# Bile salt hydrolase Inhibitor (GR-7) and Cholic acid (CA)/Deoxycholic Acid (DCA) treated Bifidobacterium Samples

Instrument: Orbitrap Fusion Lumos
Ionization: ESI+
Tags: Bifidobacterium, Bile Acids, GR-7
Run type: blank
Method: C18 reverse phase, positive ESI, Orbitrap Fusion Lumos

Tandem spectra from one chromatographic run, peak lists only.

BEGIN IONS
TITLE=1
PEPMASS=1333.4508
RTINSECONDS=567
1242.487 999
1195.474 385
1331.739 344
1306.478 331
764.806 266
715.807 263
366.230 258
649.497 246
380.944 242
END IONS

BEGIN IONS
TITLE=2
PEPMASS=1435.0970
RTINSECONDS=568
1353.643 999
1432.785 847
1255.180 457
464.758 435
275.035 423
718.051 415
698.771 415
1016.801 399
671.633 392
591.414 387
328.234 382
373.461 339
259.012 314
252.784 307
END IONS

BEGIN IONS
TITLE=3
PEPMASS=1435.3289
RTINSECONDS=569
1432.717 999
1335.429 898
1429.406 808
1433.497 800
1433.817 652
1390.928 629
1429.634 627
1001.157 597
1409.246 590
270.112 525
391.885 507
843.388 497
279.961 487
819.065 487
END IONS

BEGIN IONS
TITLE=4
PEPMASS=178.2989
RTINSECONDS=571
134.096 999
108.937 813
123.110 723
END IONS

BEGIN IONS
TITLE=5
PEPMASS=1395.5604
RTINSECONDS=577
1281.013 999
1380.474 785
1145.846 579
756.574 480
1139.438 466
1104.844 454
1186.602 450
1115.380 445
753.024 440
1247.335 439
375.378 425
1307.865 423
827.750 404
483.281 399
END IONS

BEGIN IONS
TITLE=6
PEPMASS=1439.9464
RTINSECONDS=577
1349.902 999
1000.823 656
1438.403 621
745.048 517
1419.303 509
740.324 475
378.256 474
270.891 468
300.708 468
1409.982 449
471.731 437
178.218 434
1368.246 434
237.227 408
END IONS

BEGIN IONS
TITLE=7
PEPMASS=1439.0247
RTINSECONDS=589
1433.149 999
1343.787 945
1431.396 939
1426.103 895
1430.019 891
1147.050 744
250.032 724
414.876 719
1107.907 718
239.890 713
784.849 680
197.141 645
133.064 520
129.103 519
END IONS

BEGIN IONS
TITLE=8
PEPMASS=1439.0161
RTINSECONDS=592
1426.240 999
1435.251 985
1437.406 759
1420.476 535
1430.468 479
1192.726 445
1042.391 430
348.098 396
194.018 390
798.786 354
152.179 309
179.230 294
172.806 288
129.064 265
END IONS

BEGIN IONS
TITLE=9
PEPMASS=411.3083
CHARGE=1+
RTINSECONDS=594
411.308 999
119.964 28
399.092 27
385.953 26
132.915 26
END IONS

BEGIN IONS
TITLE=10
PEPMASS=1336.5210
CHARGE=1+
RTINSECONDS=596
1240.025 999
1333.862 244
870.454 240
452.754 213
1097.425 210
979.160 206
684.998 195
627.362 188
389.035 187
386.855 182
167.211 175
141.875 160
228.993 151
END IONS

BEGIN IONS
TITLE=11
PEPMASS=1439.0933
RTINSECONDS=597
1437.556 999
998.910 370
1434.266 367
212.171 341
555.013 310
683.953 289
376.713 287
196.819 275
399.169 261
344.018 256
172.906 204
END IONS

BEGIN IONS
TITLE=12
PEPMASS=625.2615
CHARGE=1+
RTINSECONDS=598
625.261 999
598.880 49
330.074 47
129.071 47
END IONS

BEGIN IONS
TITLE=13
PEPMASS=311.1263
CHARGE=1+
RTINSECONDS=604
311.126 999
142.938 820
102.029 123
241.884 109
257.717 98
255.254 95
END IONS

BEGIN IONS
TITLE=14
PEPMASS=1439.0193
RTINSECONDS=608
1436.092 999
1432.621 980
1434.013 939
1433.252 823
1433.471 803
1432.935 751
1435.847 731
709.473 674
374.313 650
1418.951 645
182.895 622
199.034 586
561.011 562
170.977 560
END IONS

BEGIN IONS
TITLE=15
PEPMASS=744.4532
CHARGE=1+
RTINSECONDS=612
105.071 999
121.066 969
744.457 856
89.060 787
133.087 787
727.431 729
269.155 550
177.113 416
147.081 222
87.044 164
313.182 154
91.055 143
223.113 125
225.129 119
END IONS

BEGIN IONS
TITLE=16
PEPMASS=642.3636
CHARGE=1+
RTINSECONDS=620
105.070 999
103.039 797
521.273 481
473.955 479
642.361 477
208.822 412
554.969 410
113.082 403
END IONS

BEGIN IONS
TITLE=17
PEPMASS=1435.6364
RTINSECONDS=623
1262.166 999
1236.078 831
748.282 641
481.125 567
358.176 544
1401.730 540
434.931 521
668.072 515
376.854 480
357.822 471
308.928 468
195.233 413
177.905 412
194.834 412
END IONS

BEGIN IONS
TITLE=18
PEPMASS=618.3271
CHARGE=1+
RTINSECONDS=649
321.169 999
149.023 858
469.185 663
555.258 403
618.326 369
235.096 343
253.107 151
217.086 70
167.033 57
279.913 54
158.021 53
432.363 53
480.889 52
431.241 48
END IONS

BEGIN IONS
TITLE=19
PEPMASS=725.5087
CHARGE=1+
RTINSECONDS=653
627.537 999
725.513 639
605.556 444
345.239 237
391.801 195
120.967 182
551.606 178
531.837 178
271.028 173
114.865 170
391.899 160
END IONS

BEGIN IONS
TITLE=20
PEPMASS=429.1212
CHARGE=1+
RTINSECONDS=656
371.163 999
429.119 58
368.742 52
388.143 51
121.061 50
281.954 49
121.138 49
386.412 44
106.029 40
END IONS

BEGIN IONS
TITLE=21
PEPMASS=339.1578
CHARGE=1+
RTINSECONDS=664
339.158 999
142.938 350
162.168 43
132.971 38
105.076 37
END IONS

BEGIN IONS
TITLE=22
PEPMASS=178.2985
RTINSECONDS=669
159.086 999
132.149 962
56.955 959
END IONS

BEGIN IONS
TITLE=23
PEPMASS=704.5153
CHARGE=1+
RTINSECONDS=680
89.060 999
133.087 829
704.519 746
687.492 514
177.113 377
547.336 270
512.279 198
309.908 191
85.101 188
291.125 186
92.118 166
END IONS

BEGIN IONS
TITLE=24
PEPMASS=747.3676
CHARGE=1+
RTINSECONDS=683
747.372 999
385.181 920
426.209 81
649.520 54
463.223 46
83.040 35
465.239 33
604.876 26
632.573 25
117.149 24
470.958 23
641.191 23
452.820 20
END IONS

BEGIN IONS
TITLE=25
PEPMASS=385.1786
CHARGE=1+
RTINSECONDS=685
385.179 999
138.092 27
74.037 24
END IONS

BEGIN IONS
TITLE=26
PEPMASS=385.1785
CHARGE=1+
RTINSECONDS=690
375.816 999
369.190 928
111.003 871
118.008 852
END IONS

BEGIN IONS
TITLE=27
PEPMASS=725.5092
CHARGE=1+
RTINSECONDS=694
725.514 999
627.537 865
605.555 426
124.911 97
701.180 95
619.919 92
275.248 89
325.829 83
377.200 81
106.985 79
END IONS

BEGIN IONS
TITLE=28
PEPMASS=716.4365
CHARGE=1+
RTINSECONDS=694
105.070 999
699.414 474
225.129 417
133.087 399
89.060 356
595.351 342
373.218 246
716.442 200
147.082 179
269.156 169
177.113 168
121.065 158
187.180 122
336.969 119
END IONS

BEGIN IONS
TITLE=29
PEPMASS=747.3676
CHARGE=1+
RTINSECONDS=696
747.372 999
385.181 927
463.222 42
83.040 38
649.518 25
230.211 23
118.943 21
85.983 20
126.140 19
255.873 18
166.005 18
END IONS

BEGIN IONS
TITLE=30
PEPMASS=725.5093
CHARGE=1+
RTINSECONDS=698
627.537 999
725.513 856
605.555 369
431.443 84
615.890 84
607.744 81
443.656 80
549.066 75
84.931 69
END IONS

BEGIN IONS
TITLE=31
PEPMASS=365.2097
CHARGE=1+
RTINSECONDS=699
365.210 999
173.119 30
181.905 23
304.865 23
344.734 22
END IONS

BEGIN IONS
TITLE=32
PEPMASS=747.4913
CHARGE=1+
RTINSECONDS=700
747.496 999
463.223 293
465.238 140
649.517 112
124.938 69
457.395 62
336.793 53
301.873 53
END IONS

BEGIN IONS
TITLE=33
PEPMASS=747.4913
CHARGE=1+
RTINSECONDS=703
747.496 999
463.222 305
465.238 133
649.520 130
385.272 87
369.111 67
505.146 59
124.938 53
242.061 50
241.966 48
END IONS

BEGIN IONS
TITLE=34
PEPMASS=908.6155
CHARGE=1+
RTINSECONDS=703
908.615 999
834.145 343
164.130 304
356.261 296
186.817 283
160.022 277
238.901 271
205.238 256
143.172 221
118.982 217
END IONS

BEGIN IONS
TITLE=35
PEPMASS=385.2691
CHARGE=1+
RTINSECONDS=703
385.269 999
347.383 58
260.838 47
254.874 46
352.892 43
149.914 41
115.113 40
END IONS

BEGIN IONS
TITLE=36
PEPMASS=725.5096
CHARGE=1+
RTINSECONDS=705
725.514 999
627.537 927
605.555 393
287.238 121
95.086 113
451.859 89
384.118 84
160.969 80
201.169 73
END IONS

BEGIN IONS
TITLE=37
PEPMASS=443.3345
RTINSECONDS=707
443.334 999
385.179 83
191.892 51
142.894 50
69.044 50
292.973 48
209.930 48
253.829 47
268.887 46
178.954 46
158.959 45
198.980 43
150.860 41
END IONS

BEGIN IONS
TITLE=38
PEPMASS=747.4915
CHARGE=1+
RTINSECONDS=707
747.496 999
463.222 261
465.239 119
649.520 62
124.938 58
606.216 46
177.825 42
83.053 42
396.227 36
103.854 36
261.899 35
142.949 34
236.021 33
129.135 32
END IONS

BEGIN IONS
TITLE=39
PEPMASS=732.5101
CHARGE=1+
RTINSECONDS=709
732.515 999
89.060 130
133.086 128
353.714 124
568.280 111
173.908 111
160.960 110
547.336 108
121.109 103
166.950 99
END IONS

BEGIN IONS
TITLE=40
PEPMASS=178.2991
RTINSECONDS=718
91.054 999
161.891 836
77.941 758
79.073 694
END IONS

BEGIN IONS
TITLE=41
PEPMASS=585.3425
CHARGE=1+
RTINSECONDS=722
217.122 999
161.060 357
489.983 122
407.803 114
568.569 113
154.996 108
123.010 108
302.296 105
473.487 104
85.014 91
END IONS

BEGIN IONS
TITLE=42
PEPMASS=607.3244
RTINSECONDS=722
607.325 999
495.265 20
526.697 18
527.029 18
599.244 17
81.070 15
175.794 15
88.032 14
184.169 14
137.944 14
END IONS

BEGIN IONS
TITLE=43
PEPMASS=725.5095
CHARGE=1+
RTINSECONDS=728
627.537 999
725.513 879
605.555 581
120.967 199
627.586 88
135.117 75
331.355 70
364.733 66
169.087 56
157.912 52
END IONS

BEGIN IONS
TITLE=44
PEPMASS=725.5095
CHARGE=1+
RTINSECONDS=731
627.537 999
725.513 875
605.555 416
120.967 88
444.095 72
95.086 69
647.493 65
223.191 62
269.229 61
577.639 60
120.141 58
409.235 56
244.272 54
93.901 47
END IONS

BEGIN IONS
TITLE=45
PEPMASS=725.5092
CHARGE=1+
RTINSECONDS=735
725.513 999
627.537 985
605.555 559
120.967 77
109.102 72
287.062 66
627.586 66
471.101 62
372.081 61
394.131 60
422.219 57
95.086 56
129.825 55
262.285 54
END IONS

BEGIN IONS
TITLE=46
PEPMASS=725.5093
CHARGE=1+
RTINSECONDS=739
627.536 999
725.514 923
605.554 381
120.967 97
627.586 72
505.495 55
327.948 54
503.556 54
465.078 53
487.005 52
600.760 51
332.973 50
394.677 46
469.192 46
END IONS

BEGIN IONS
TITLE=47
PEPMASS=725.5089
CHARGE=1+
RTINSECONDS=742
627.536 999
725.513 739
605.554 447
120.966 104
627.585 74
287.239 64
270.211 60
718.969 51
575.767 50
280.115 49
437.741 49
393.908 49
END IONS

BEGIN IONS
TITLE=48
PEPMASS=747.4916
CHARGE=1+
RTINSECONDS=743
747.492 999
463.221 192
649.519 92
465.234 65
124.938 64
142.949 46
184.074 40
632.571 34
542.546 31
250.290 30
373.923 29
115.983 29
225.194 29
246.801 29
END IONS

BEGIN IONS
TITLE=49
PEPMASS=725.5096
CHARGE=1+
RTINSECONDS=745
627.537 999
725.514 841
605.554 419
95.086 77
627.586 75
287.239 59
341.307 53
253.903 50
230.182 47
238.268 44
105.026 43
107.034 42
END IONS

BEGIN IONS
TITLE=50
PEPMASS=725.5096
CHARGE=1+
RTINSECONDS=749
627.536 999
725.513 926
605.554 469
120.967 159
627.586 75
287.237 61
95.086 61
99.969 50
134.096 50
296.717 50
629.638 48
550.123 46
265.255 46
338.158 46
END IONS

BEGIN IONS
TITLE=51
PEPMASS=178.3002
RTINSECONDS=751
155.053 999
50.951 835
END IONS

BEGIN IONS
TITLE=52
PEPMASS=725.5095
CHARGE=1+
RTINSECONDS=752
627.537 999
725.514 975
605.554 415
120.967 105
341.306 55
413.727 46
333.320 45
312.346 42
557.333 41
END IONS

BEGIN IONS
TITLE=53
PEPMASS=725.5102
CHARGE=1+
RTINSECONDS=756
627.537 999
725.514 950
605.555 526
120.967 106
287.238 98
627.585 64
95.086 61
341.309 60
382.830 43
609.306 40
233.743 40
368.198 40
352.914 40
105.027 39
END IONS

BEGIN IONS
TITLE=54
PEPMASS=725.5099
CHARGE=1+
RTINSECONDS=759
627.537 999
725.514 927
605.554 394
120.967 125
287.239 80
109.102 63
95.086 62
666.668 44
702.714 43
583.754 43
437.806 41
89.043 36
162.073 36
END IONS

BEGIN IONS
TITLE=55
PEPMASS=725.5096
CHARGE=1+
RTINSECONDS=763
627.537 999
725.514 844
605.554 440
120.967 105
341.307 82
287.238 53
269.228 53
95.086 50
605.599 45
239.771 39
119.086 38
304.257 37
103.851 37
391.407 37
END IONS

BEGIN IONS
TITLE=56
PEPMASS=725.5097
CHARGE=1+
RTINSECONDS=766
627.537 999
725.514 857
605.554 412
341.308 125
120.967 114
287.238 86
95.086 69
269.227 66
265.253 45
309.726 40
557.426 39
645.731 39
373.725 39
461.269 37
END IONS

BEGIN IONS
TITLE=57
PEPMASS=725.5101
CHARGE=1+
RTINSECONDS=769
627.537 999
725.514 751
605.555 349
287.239 100
120.967 93
341.307 87
269.227 44
95.086 41
545.338 41
581.483 32
195.893 31
93.025 29
END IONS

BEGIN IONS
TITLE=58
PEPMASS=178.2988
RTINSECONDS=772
114.999 999
134.097 969
END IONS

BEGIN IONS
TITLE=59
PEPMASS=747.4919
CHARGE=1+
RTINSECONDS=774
747.493 999
649.518 357
463.221 220
184.074 122
465.237 81
124.938 67
632.573 55
627.539 33
83.054 24
547.334 22
117.900 21
336.704 21
392.334 21
309.989 20
END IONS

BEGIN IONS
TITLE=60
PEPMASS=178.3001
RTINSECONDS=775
134.096 999
67.018 565
79.990 558
161.834 536
91.054 516
68.085 497
END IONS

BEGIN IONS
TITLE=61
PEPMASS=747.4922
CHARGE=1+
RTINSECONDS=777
747.492 999
649.517 335
463.221 165
465.236 102
184.074 80
124.938 51
632.570 44
83.053 28
627.535 28
142.948 21
171.213 18
83.056 18
536.595 17
217.027 17
END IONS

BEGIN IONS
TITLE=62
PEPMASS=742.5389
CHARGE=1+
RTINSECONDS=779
627.539 999
341.307 403
287.239 189
155.011 107
119.086 96
203.180 92
269.228 92
421.273 88
493.863 69
627.586 66
607.760 59
508.036 59
267.273 58
101.892 55
END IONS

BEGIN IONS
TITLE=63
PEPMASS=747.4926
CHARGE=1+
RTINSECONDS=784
747.492 999
649.517 445
463.221 186
184.074 94
465.235 69
627.533 53
632.568 52
124.938 42
83.053 38
341.306 34
227.286 20
120.966 20
95.086 20
457.899 19
END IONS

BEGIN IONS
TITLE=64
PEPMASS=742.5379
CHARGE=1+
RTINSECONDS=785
627.539 999
341.307 385
287.239 133
269.228 124
421.274 113
155.011 86
95.086 82
203.181 80
91.055 70
395.319 60
119.086 48
119.151 43
577.231 43
94.118 43
END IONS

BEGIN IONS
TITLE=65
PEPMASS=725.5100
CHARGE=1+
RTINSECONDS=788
627.537 999
725.514 735
605.554 354
287.239 260
341.307 243
269.228 120
120.967 81
203.180 63
95.086 59
119.086 46
189.165 39
343.265 39
245.228 39
123.118 35
END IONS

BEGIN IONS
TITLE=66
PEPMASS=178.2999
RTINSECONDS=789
134.096 999
149.120 953
155.053 865
147.054 531
113.977 526
136.051 508
85.882 462
56.922 461
68.935 443
END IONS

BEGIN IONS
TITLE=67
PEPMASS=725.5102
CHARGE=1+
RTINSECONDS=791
627.537 999
725.514 677
605.554 302
287.239 234
341.307 224
269.228 103
189.165 54
120.967 52
343.265 46
119.086 41
203.180 34
95.086 29
133.102 29
361.277 28
END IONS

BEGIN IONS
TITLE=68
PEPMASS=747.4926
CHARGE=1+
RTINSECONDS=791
747.497 999
649.521 581
463.223 153
184.075 115
627.539 75
465.239 57
632.574 47
83.054 37
341.307 36
124.938 31
120.966 27
119.086 24
95.086 24
646.379 20
END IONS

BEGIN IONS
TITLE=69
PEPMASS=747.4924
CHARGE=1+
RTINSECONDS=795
747.497 999
649.521 609
463.222 179
184.075 118
465.239 74
627.537 71
632.572 58
341.307 51
120.967 32
83.054 31
95.086 26
649.457 25
105.070 22
368.739 22
END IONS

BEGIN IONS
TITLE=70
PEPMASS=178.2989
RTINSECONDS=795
134.096 999
155.053 487
149.120 319
98.082 295
62.913 262
54.031 252
59.935 250
END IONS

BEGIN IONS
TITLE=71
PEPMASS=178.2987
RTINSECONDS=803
134.096 999
149.120 490
155.053 298
163.135 213
135.104 213
131.035 162
113.117 161
END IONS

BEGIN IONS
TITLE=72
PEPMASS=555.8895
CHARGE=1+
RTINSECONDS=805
442.655 999
258.899 969
214.178 831
118.096 824
195.774 823
202.145 807
184.930 787
END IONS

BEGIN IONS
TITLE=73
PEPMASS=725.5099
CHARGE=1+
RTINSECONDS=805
627.537 999
725.514 632
605.554 342
287.239 232
341.308 211
269.228 129
120.967 79
95.086 70
203.181 62
189.165 51
343.265 41
133.102 37
83.086 36
121.102 34
END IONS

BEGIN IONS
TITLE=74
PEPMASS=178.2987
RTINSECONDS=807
134.096 999
149.120 444
163.136 231
155.053 99
135.104 91
54.982 84
70.929 82
END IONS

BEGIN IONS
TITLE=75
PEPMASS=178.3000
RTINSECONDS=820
134.096 999
149.120 532
163.136 328
121.089 165
135.104 125
79.048 86
155.120 84
50.003 83
141.937 80
END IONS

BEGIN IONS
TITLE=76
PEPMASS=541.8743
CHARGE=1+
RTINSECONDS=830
390.048 999
373.369 968
390.368 931
443.296 915
428.472 891
END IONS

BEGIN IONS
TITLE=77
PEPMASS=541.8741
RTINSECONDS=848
323.968 999
174.202 979
210.772 974
378.320 939
96.008 929
85.991 867
238.281 852
244.089 839
END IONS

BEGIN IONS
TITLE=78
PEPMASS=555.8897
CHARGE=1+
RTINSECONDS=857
489.275 999
317.708 880
301.235 824
386.801 774
END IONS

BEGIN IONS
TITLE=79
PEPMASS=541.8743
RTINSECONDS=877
400.023 999
91.092 939
178.995 924
262.850 908
83.952 852
END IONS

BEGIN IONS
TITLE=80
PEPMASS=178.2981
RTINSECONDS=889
134.096 999
149.120 451
163.136 195
121.088 112
148.113 75
135.104 72
66.927 48
176.072 46
END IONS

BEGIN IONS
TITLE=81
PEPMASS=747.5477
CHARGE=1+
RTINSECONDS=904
537.317 999
677.474 872
607.396 604
747.551 474
327.080 449
467.238 384
184.075 191
397.159 160
251.048 140
606.555 79
86.097 43
576.962 41
125.001 41
553.734 40
END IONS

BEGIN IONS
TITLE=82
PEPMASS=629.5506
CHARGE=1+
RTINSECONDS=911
629.550 999
95.085 65
93.070 51
79.054 50
81.070 49
341.304 39
85.101 25
102.903 25
330.262 23
241.104 23
492.766 23
364.733 21
END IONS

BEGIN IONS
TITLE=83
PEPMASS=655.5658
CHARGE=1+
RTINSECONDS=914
655.567 999
81.070 48
95.085 45
341.305 38
105.070 31
109.101 30
83.085 23
121.101 22
91.054 22
205.758 21
315.269 21
145.101 21
133.101 21
107.086 20
END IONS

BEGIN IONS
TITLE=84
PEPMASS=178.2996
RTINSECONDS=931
134.096 999
149.120 546
163.136 178
121.088 125
135.104 100
60.995 56
174.792 51
END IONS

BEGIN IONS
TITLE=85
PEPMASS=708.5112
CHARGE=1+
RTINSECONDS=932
663.454 999
495.267 642
607.392 485
551.329 367
327.079 325
383.142 172
439.204 148
708.515 54
379.400 40
265.009 32
511.348 31
82.952 29
501.281 29
END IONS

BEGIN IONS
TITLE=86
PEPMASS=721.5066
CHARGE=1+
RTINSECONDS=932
606.558 999
479.468 662
478.464 287
493.483 227
95.086 210
439.526 196
226.809 189
303.065 177
685.607 176
184.075 170
196.019 169
385.238 162
193.184 162
547.603 160
END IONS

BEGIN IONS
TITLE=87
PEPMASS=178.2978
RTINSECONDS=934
134.096 999
149.120 463
163.136 183
135.104 98
162.128 97
121.089 71
159.148 61
176.072 51
91.054 49
135.003 49
END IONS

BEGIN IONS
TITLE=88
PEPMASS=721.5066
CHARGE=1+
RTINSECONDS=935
606.560 999
479.468 461
478.466 269
184.074 236
632.348 218
528.913 197
718.894 196
624.086 171
178.967 169
END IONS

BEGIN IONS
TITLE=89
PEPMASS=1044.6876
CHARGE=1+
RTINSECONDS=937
640.623 999
622.613 605
300.290 147
282.279 129
264.268 126
604.602 60
656.039 45
517.503 41
531.461 40
413.774 38
340.358 38
208.771 34
179.986 31
112.130 25
END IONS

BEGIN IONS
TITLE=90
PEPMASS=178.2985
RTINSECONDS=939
134.096 999
149.120 439
163.135 133
135.104 86
162.128 79
121.089 73
159.890 43
58.964 43
END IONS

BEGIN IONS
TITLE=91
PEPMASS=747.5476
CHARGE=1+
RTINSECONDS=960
537.317 999
677.474 938
607.395 666
327.080 519
747.552 500
467.238 390
251.048 201
397.159 157
606.557 73
184.074 52
677.532 50
295.714 43
645.682 42
338.161 41
END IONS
